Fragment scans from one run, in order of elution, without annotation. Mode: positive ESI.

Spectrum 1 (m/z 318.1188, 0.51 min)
++++ over 60%	137.045
+++ 25 to 60%	136.075, 165.054
++ 5 to 25%	123.044, 156.979, 174.991, 182.080, 193.000
+ up to 5%	119.050, 130.051, 132.101, 137.077, 138.046, 156.077

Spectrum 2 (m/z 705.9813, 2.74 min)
++++ over 60%	644.011
+++ 25 to 60%	705.985
++ 5 to 25%	602.026, 645.016, 685.983
+ up to 5%	603.025, 646.021

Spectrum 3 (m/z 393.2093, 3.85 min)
++++ over 60%	393.208
++ 5 to 25%	84.081, 120.079, 129.103, 136.074
+ up to 5%	84.044, 86.098, 110.071, 145.058, 152.067, 391.122

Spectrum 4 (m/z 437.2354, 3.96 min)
++++ over 60%	437.235
++ 5 to 25%	72.082, 84.081, 86.096, 110.070, 116.069, 129.102, 136.076, 156.077
+ up to 5%	84.044, 102.055, 130.087, 251.098, 347.159

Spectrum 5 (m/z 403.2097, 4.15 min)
++++ over 60%	387.213
+++ 25 to 60%	84.082, 110.070, 120.080, 143.117, 200.091, 228.098, 236.091, 256.043, 401.210, 403.205

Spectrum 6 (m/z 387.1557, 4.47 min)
++++ over 60%	180.101
++ 5 to 25%	181.104, 371.220
+ up to 5%	126.090, 372.221

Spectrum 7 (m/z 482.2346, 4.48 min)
++++ over 60%	180.101
++ 5 to 25%	110.070, 126.089, 156.077, 159.091, 181.105, 305.180, 480.273
+ up to 5%	84.080, 86.094, 116.068, 120.079, 129.102, 130.087, 201.127, 306.157, 377.124, 436.278, 438.300

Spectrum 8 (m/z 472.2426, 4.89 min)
++++ over 60%	180.101
++ 5 to 25%	168.065, 181.103, 303.172, 347.158, 348.163
+ up to 5%	124.074, 345.144

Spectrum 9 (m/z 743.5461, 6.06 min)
++++ over 60%	315.232, 333.243, 357.279
++ 5 to 25%	161.132, 221.154, 297.220, 316.235, 334.245, 351.253, 358.282
+ up to 5%	147.117, 149.132, 175.148, 255.209, 273.222, 275.200, 317.244, 335.255, 339.267, 359.284

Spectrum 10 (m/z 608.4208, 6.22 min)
++++ over 60%	357.279
+++ 25 to 60%	447.243, 449.257
++ 5 to 25%	135.118, 147.118, 161.132, 175.144, 195.139, 203.178, 221.155, 257.225, 339.271, 355.258, 358.282, 413.233, 431.246, 432.244, 448.244, 450.264, 451.258, 465.247, 467.272
+ up to 5%	81.071, 140.070, 149.131, 321.255, 415.243, 415.285, 605.359

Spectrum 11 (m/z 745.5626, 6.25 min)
++++ over 60%	357.279
+++ 25 to 60%	317.248, 335.258
++ 5 to 25%	149.131, 215.179, 257.224, 261.186, 275.234, 299.238, 315.232, 318.249, 336.263, 353.270, 358.282
+ up to 5%	135.117, 147.116, 150.136, 163.146, 175.150, 177.164, 243.212, 275.200, 333.246, 339.267, 354.273, 371.210, 375.290, 415.287

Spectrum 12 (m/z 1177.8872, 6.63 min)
++++ over 60%	357.279
+++ 25 to 60%	358.282
++ 5 to 25%	375.290, 376.293, 785.594, 786.598
+ up to 5%	339.268, 359.285

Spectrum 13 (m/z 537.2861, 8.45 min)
++++ over 60%	537.286
+++ 25 to 60%	509.291
++ 5 to 25%	282.278, 437.271, 475.310, 508.247, 510.298, 522.265
+ up to 5%	133.084, 438.277, 493.321, 494.247, 494.321, 509.230, 511.290

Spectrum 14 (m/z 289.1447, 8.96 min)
++++ over 60%	222.115
+++ 25 to 60%	214.099, 215.106, 223.122, 229.123, 252.126
++ 5 to 25%	194.086, 200.084, 201.092, 207.092, 208.100, 209.109, 216.114, 221.108, 224.124, 226.099, 228.100, 230.126, 231.121, 234.114, 238.129, 241.122, 243.120, 259.132
+ up to 5%	202.103, 219.091, 227.104, 233.110, 242.127, 244.119

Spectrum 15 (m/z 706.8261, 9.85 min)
++++ over 60%	706.821
++ 5 to 25%	108.085, 115.075, 117.091, 175.130, 186.123, 233.178, 313.198, 322.206, 331.208, 351.227, 371.239, 380.247, 389.250, 409.269, 409.766, 438.287, 438.795, 439.292, 447.291, 448.295, 467.315, 467.807, 496.327, 496.836, 505.335, 525.352, 545.368, 554.373, 563.377, 564.370, 583.399, 621.420, 622.422, 679.460, 680.468

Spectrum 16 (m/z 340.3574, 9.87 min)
++++ over 60%	340.357
++ 5 to 25%	88.076

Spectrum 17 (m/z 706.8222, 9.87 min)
++++ over 60%	706.821
+++ 25 to 60%	355.072, 356.071, 467.311, 496.328, 525.359, 679.461
++ 5 to 25%	99.080, 117.089, 175.133, 186.122, 224.064, 225.046, 233.176, 285.013, 302.202, 351.223, 357.065, 371.237, 380.246, 380.744, 389.247, 409.270, 409.776, 438.287, 447.296, 467.816, 496.837, 505.332, 506.344, 554.376, 563.378, 564.377, 621.422, 622.420, 680.461

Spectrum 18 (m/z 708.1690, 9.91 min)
++++ over 60%	706.153, 706.487
+++ 25 to 60%	708.169
++ 5 to 25%	91.057, 167.056, 223.064, 224.065, 225.048, 233.175, 287.006, 302.061, 355.068, 356.069, 357.068, 358.067, 359.026, 361.025, 373.092, 380.252, 389.253, 432.084, 438.287, 447.287, 467.307, 467.815, 496.333, 621.421, 679.464
+ up to 5%	186.123, 286.009, 299.062, 300.062, 362.029, 409.270, 496.831, 563.379

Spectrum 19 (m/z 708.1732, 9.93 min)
++++ over 60%	706.151, 706.485
+++ 25 to 60%	708.167
++ 5 to 25%	301.059, 356.070, 357.065, 358.070, 360.026, 380.250, 447.292, 467.308, 467.811, 496.327, 525.356, 621.417, 679.455
+ up to 5%	117.090, 175.129, 223.059, 224.065, 299.062, 300.064, 355.071, 359.058, 361.028, 362.023, 371.246, 372.090, 373.101, 389.250, 409.265, 505.335, 554.367, 563.383, 706.242, 706.390

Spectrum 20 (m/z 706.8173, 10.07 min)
++++ over 60%	706.822
++ 5 to 25%	87.044, 117.090, 157.120, 175.133, 186.126, 223.062, 273.187, 299.061, 313.201, 331.210, 355.072, 357.068, 371.241, 380.245, 380.747, 389.252, 409.271, 438.288, 438.785, 447.291, 467.312, 467.811, 496.326, 496.839, 497.330, 505.335, 525.356, 554.375, 563.380, 574.399, 583.390, 621.420, 622.436, 679.463, 680.466

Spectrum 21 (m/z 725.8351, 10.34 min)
++++ over 60%	725.834
+++ 25 to 60%	117.091
++ 5 to 25%	101.095, 108.087, 157.121, 175.134, 186.126, 190.902, 195.143, 233.173, 244.168, 313.197, 380.244, 380.748, 389.251, 409.265, 438.288, 438.791, 447.290, 448.296, 467.309, 467.817, 496.321, 496.837, 497.332, 503.319, 505.333, 525.358, 554.374, 563.378, 583.391, 583.892, 621.414, 622.422, 679.454, 680.460

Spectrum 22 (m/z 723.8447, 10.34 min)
++++ over 60%	175.132, 409.272, 447.295, 467.311, 505.333
+++ 25 to 60%	87.046, 115.075, 117.089, 157.122, 186.125, 215.142, 233.171, 380.242, 389.249, 438.288, 438.791, 554.372, 563.379, 621.411, 679.461, 721.483
++ 5 to 25%	190.903, 313.198, 331.202, 380.752, 409.768, 429.783, 459.298, 468.308, 496.335, 524.343, 525.346, 680.467

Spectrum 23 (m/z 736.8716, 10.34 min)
++++ over 60%	117.090, 175.133, 186.125, 409.266, 447.292, 467.315, 489.322, 491.322, 496.323
+++ 25 to 60%	108.087, 179.117, 195.151, 224.148, 233.174, 244.168, 284.812, 331.208, 375.235, 389.253, 402.265, 402.763, 431.280, 438.292, 460.306, 505.326, 525.863, 549.363, 554.375, 563.371, 608.412, 665.447, 679.464, 723.479

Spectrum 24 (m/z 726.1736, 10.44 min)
++++ over 60%	726.166
+++ 25 to 60%	409.270, 447.289
++ 5 to 25%	81.030, 87.043, 117.090, 157.106, 157.121, 175.131, 186.124, 233.172, 244.165, 313.199, 342.219, 351.225, 380.248, 389.248, 409.773, 438.287, 438.794, 467.310, 467.813, 496.329, 505.331, 506.339, 525.349, 525.849, 554.369, 554.878, 563.376, 583.390, 612.914, 621.419, 622.421, 679.469, 680.461

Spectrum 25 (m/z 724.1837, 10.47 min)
++++ over 60%	117.091, 175.134, 186.125, 380.246, 389.255, 409.269, 438.287, 447.292, 467.312, 467.810, 496.331, 505.331, 563.377, 621.417, 679.458
+++ 25 to 60%	87.044, 99.079, 108.087, 115.074, 157.121, 215.148, 233.170, 313.194, 331.209, 371.236, 409.766, 429.283, 438.797, 496.835, 525.348, 525.853, 564.380, 583.892, 680.458
++ 5 to 25%	351.219, 554.365

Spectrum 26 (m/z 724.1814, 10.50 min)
++++ over 60%	117.090, 175.134, 233.174, 409.266, 438.287, 447.291, 467.307, 496.330, 505.335, 563.375, 621.419, 679.461
+++ 25 to 60%	81.032, 87.045, 108.085, 115.075, 157.104, 157.123, 186.124, 331.212, 351.225, 371.241, 380.249, 389.255, 409.768, 438.786, 467.810, 496.834, 506.337, 525.351, 525.854, 554.376, 554.875, 564.381, 622.425, 680.466

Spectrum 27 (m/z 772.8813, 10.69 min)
++++ over 60%	87.045, 117.088, 175.133, 233.175, 380.248, 447.294, 467.304, 482.314, 505.334, 621.415, 679.463, 725.493, 737.495
+++ 25 to 60%	99.079, 157.100, 157.122, 186.124, 273.185, 342.219, 351.219, 355.073, 361.217, 389.251, 402.260, 409.270, 429.291, 438.785, 467.811, 477.298, 478.314, 482.826, 496.327, 511.334, 583.396, 593.384, 709.476

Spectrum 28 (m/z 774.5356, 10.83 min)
++++ over 60%	774.534
++ 5 to 25%	115.075, 117.090, 157.120, 175.134, 179.116, 190.903, 284.815, 395.248, 409.269, 409.770, 424.274, 438.296, 447.295, 453.791, 460.305, 467.311, 477.304, 481.300, 482.318, 496.327, 496.831, 505.333, 525.358, 535.351, 554.363, 563.367, 569.376, 608.517, 621.415, 641.451, 685.980, 725.494, 725.825, 737.509

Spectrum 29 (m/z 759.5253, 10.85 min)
++++ over 60%	759.522
++ 5 to 25%	87.048, 115.074, 117.091, 157.122, 175.131, 233.180, 344.207, 351.229, 409.267, 431.276, 438.295, 438.796, 447.297, 467.821, 491.323, 518.323, 576.393, 605.402, 607.408, 665.437, 679.467, 737.502, 756.503, 756.989, 757.530

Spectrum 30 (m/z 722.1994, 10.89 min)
++++ over 60%	117.091, 157.121, 175.134, 380.245, 389.251, 409.268, 438.293, 447.291, 467.312, 467.807, 496.333, 505.337, 525.345, 563.372, 621.417, 679.465
+++ 25 to 60%	186.125, 233.174, 273.187, 313.205, 342.223, 351.228, 371.239, 380.743, 409.768, 438.789, 448.293, 496.836, 506.339, 525.846, 554.374, 554.877, 564.380, 583.390, 583.900, 680.466

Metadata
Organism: Rattus norvegicus
Instrument: impact
Run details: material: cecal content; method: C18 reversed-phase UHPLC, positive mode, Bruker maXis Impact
